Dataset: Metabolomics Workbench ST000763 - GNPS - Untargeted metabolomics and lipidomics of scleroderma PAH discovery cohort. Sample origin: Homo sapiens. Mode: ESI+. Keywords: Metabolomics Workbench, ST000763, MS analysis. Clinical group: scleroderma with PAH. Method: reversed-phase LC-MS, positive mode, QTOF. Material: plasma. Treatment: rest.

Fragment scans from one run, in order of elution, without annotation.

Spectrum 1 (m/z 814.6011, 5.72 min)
+++, > 33 % at m/z 756.553.
++, 8–33 % at m/z 814.601 184.074.
+, ≤ 8 % at m/z 755.462.

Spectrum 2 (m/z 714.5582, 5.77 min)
+++, > 33 % at m/z 703.574 666.483 184.074.
++, 8–33 % at m/z 714.557 542.493 704.574.
+, ≤ 8 % at m/z 573.493.

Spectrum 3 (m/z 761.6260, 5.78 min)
+++, > 33 % at m/z 703.574.
++, 8–33 % at m/z 184.074 761.626.

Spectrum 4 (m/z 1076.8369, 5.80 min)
+++, > 33 % at m/z 725.554 1076.836.
++, 8–33 % at m/z 666.481 726.554.
+, ≤ 8 % at m/z 542.495.

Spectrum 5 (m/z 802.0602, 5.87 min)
+++, > 33 % at m/z 744.551 219.175.
++, 8–33 % at m/z 184.074 220.177.
+, ≤ 8 % at m/z 619.469 785.526 782.562 743.453 502.330 780.560.

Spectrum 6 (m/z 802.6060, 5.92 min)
+++, > 33 % at m/z 744.551 219.175 619.469 743.460.
++, 8–33 % at m/z 220.178 184.074 785.525.

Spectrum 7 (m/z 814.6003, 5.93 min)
+++, > 33 % at m/z 756.551.
++, 8–33 % at m/z 629.537 184.072.
+, ≤ 8 % at m/z 627.531 628.531 673.516 755.466.

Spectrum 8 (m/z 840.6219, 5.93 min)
+++, > 33 % at m/z 782.566.
++, 8–33 % at m/z 184.073.

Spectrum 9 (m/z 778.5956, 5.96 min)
+++, > 33 % at m/z 719.461 595.469 751.570.
++, 8–33 % at m/z 752.571 184.073 573.486 692.500.
+, ≤ 8 % at m/z 693.499 146.982 745.471 568.504 753.576 746.478 621.477.

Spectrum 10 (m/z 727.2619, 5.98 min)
+++, > 33 % at m/z 668.498 544.506.
+, ≤ 8 % at m/z 586.487 667.488 522.521 146.983.

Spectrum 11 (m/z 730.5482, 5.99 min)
+++, > 33 % at m/z 184.073 185.076.
++, 8–33 % at m/z 712.583.
+, ≤ 8 % at m/z 125.000 728.256.

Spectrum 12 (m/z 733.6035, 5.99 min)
+++, > 33 % at m/z 184.073 185.076.
+, ≤ 8 % at m/z 731.221 125.000.

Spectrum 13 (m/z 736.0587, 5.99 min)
+++, > 33 % at m/z 736.055 184.073 185.075.
++, 8–33 % at m/z 186.077 680.508 732.561 676.520 552.536 717.600 733.557 732.536 733.596 717.579.
+, ≤ 8 % at m/z 86.095 528.506 125.003 188.083 677.520 522.535 676.545.

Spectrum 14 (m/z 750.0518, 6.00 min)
+++, > 33 % at m/z 750.047.
+, ≤ 8 % at m/z 476.324 621.928 565.516 720.517 470.220 549.487 476.314 184.069 733.515 640.332.

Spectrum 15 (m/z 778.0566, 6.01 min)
+++, > 33 % at m/z 732.554.
++, 8–33 % at m/z 184.074.
+, ≤ 8 % at m/z 778.058 733.561.

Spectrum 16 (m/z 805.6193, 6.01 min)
+++, > 33 % at m/z 805.614.
++, 8–33 % at m/z 184.074.
+, ≤ 8 % at m/z 746.476 782.573 622.494 645.490 787.604 732.551 732.572 769.464 621.488.

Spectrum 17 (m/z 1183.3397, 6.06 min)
+++, > 33 % at m/z 828.553 1183.338 806.570 754.540.
++, 8–33 % at m/z 732.556 717.592 829.552 718.592 807.569 184.073 752.580 645.486 719.595.
+, ≤ 8 % at m/z 751.586 720.553 769.467 729.601 730.608 808.561 729.580 730.586 731.601 646.490 753.574 770.465.

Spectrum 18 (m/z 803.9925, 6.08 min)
+++, > 33 % at m/z 783.570 184.074 782.570 784.573.
++, 8–33 % at m/z 745.480 621.486 185.077.

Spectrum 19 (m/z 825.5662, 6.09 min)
+++, > 33 % at m/z 825.560.
++, 8–33 % at m/z 767.572 184.071.
+, ≤ 8 % at m/z 478.328 550.319 806.580 808.561 808.611 805.543 782.565 740.573 642.524 623.509 739.573 697.415 769.476 766.513 783.538 807.566 806.563 463.323 766.493 820.499 809.591 763.564 621.473 557.522 526.351.

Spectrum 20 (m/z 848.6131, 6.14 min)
+++, > 33 % at m/z 848.614 761.581.
++, 8–33 % at m/z 184.073 760.583.
+, ≤ 8 % at m/z 759.567 553.354 799.489 220.175 552.347 799.520 771.508 219.169.

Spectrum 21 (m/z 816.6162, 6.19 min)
+++, > 33 % at m/z 758.568.
++, 8–33 % at m/z 816.614 184.073.

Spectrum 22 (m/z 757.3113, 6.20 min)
+++, > 33 % at m/z 184.074.
++, 8–33 % at m/z 185.076.
+, ≤ 8 % at m/z 186.079 124.996.

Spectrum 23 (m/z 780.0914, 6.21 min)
+++, > 33 % at m/z 759.571 721.477 597.485 758.568 760.575 184.073.
++, 8–33 % at m/z 575.503 146.982.
+, ≤ 8 % at m/z 185.076.

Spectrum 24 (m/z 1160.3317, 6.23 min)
+++, > 33 % at m/z 780.550 1160.336 758.569 804.548 781.553.
++, 8–33 % at m/z 782.567 759.570 721.474.
+, ≤ 8 % at m/z 184.074 805.554 597.485 722.485 760.566.

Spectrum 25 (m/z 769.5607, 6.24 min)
+++, > 33 % at m/z 758.568 184.073.
++, 8–33 % at m/z 721.479 597.486 759.570.
+, ≤ 8 % at m/z 760.580 575.504 185.077.

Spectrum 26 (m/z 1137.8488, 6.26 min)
+++, > 33 % at m/z 758.569 759.571.
++, 8–33 % at m/z 808.588 184.075 785.585.
+, ≤ 8 % at m/z 760.558.

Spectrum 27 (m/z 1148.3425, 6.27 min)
+++, > 33 % at m/z 758.570 780.552.
++, 8–33 % at m/z 784.578 721.474 759.578 781.562.
+, ≤ 8 % at m/z 785.583 806.573 184.072 808.578 755.565 759.552 747.605 746.561.

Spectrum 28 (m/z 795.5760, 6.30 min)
+++, > 33 % at m/z 784.583 795.578.
++, 8–33 % at m/z 184.073 747.492 623.499 785.597.
+, ≤ 8 % at m/z 782.567 601.512 787.584.

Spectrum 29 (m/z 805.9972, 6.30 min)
+++, > 33 % at m/z 785.585 184.073 784.584 747.494 786.591 623.501.
+, ≤ 8 % at m/z 601.522 185.077 803.990 747.574 780.567.

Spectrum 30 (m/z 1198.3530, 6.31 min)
+++, > 33 % at m/z 1198.344 806.563.
++, 8–33 % at m/z 808.588 830.565 784.592 807.571 804.547.
+, ≤ 8 % at m/z 785.589 831.576 758.562 747.502 780.566 746.566 780.542 832.577 184.074 746.588 805.559 786.587 759.559 809.610 793.605 772.506.

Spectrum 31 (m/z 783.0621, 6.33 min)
+++, > 33 % at m/z 184.074.
+, ≤ 8 % at m/z 185.077 758.570 781.555 780.555 125.000.

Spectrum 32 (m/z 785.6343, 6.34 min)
+++, > 33 % at m/z 184.073 185.076.
++, 8–33 % at m/z 783.082 125.000.
+, ≤ 8 % at m/z 86.098.

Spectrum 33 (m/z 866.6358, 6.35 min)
+++, > 33 % at m/z 808.585.
++, 8–33 % at m/z 866.635 184.074.

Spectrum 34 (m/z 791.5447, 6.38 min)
+++, > 33 % at m/z 606.554 650.523 184.074.
++, 8–33 % at m/z 605.550.
+, ≤ 8 % at m/z 649.521 185.077.

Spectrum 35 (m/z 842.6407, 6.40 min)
+++, > 33 % at m/z 784.584.
++, 8–33 % at m/z 842.636 184.073.

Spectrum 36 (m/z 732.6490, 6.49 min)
+++, > 33 % at m/z 184.073 185.076.
++, 8–33 % at m/z 714.597.
+, ≤ 8 % at m/z 125.000 730.262.

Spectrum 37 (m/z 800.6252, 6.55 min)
+++, > 33 % at m/z 742.573 184.073.
++, 8–33 % at m/z 768.586 790.570.
+, ≤ 8 % at m/z 185.076 772.586 773.586.

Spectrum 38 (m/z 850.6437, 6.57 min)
+++, > 33 % at m/z 792.588.
++, 8–33 % at m/z 763.594 184.074.

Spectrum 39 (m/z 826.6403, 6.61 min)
+++, > 33 % at m/z 826.649 768.590.
++, 8–33 % at m/z 184.074.
+, ≤ 8 % at m/z 766.601 725.546 185.077 725.520 808.656 794.585.

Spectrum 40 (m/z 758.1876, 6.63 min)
+++, > 33 % at m/z 184.074.
++, 8–33 % at m/z 185.076.
+, ≤ 8 % at m/z 740.615.

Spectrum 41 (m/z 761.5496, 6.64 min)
+++, > 33 % at m/z 184.073 185.076.
++, 8–33 % at m/z 759.158 125.001.
+, ≤ 8 % at m/z 184.962 86.099 497.343 496.338.

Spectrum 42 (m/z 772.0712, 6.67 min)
+++, > 33 % at m/z 184.073 760.582 761.588.
++, 8–33 % at m/z 772.075 185.077.
+, ≤ 8 % at m/z 723.490 724.498 599.502 600.507 125.000.

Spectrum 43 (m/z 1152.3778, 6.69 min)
+++, > 33 % at m/z 1152.363 760.582 782.569 783.576 761.591.
++, 8–33 % at m/z 762.592 770.621 784.580 184.074 771.591.
+, ≤ 8 % at m/z 835.599 794.590 771.633 787.595 754.564 734.616 733.629 784.550 782.632 769.591 768.596 748.577 599.514 760.544 857.583 786.607 786.630 760.640.

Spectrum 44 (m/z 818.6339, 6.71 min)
+++, > 33 % at m/z 760.583 184.073.
+, ≤ 8 % at m/z 759.517.

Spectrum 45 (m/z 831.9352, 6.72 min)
+++, > 33 % at m/z 810.591 811.604 184.073.
++, 8–33 % at m/z 773.508 812.597 649.508 786.603 744.587 772.559 812.621 773.603 648.574.
+, ≤ 8 % at m/z 748.580 185.079 732.581 648.550 355.061 186.080 786.570 808.569 808.591 744.619.

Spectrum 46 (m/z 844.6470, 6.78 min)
+++, > 33 % at m/z 786.600.
++, 8–33 % at m/z 844.644 184.073.

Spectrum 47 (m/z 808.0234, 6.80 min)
+++, > 33 % at m/z 787.603 786.600 788.608 184.073.
++, 8–33 % at m/z 749.504.
+, ≤ 8 % at m/z 625.517 185.076.

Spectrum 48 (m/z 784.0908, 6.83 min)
+++, > 33 % at m/z 184.073.
+, ≤ 8 % at m/z 185.077.

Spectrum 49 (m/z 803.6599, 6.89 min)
+++, > 33 % at m/z 803.658.
++, 8–33 % at m/z 745.592 184.074.
+, ≤ 8 % at m/z 413.266 744.595 720.589 743.568 388.293 465.347 785.648 185.078 774.602 786.610 437.317.

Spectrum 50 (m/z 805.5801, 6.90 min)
+++, > 33 % at m/z 805.579.
++, 8–33 % at m/z 746.518.
+, ≤ 8 % at m/z 184.074 747.598 718.568 502.340 622.486 622.552 185.079 664.558 506.359 622.528 787.584 663.435 774.571 798.583 775.592 746.576 621.505 786.584 636.552 747.640 746.617 606.544.

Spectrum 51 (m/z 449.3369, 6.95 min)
+++, > 33 % at m/z 449.342 59.063 350.345.
+, ≤ 8 % at m/z 405.383 279.148.
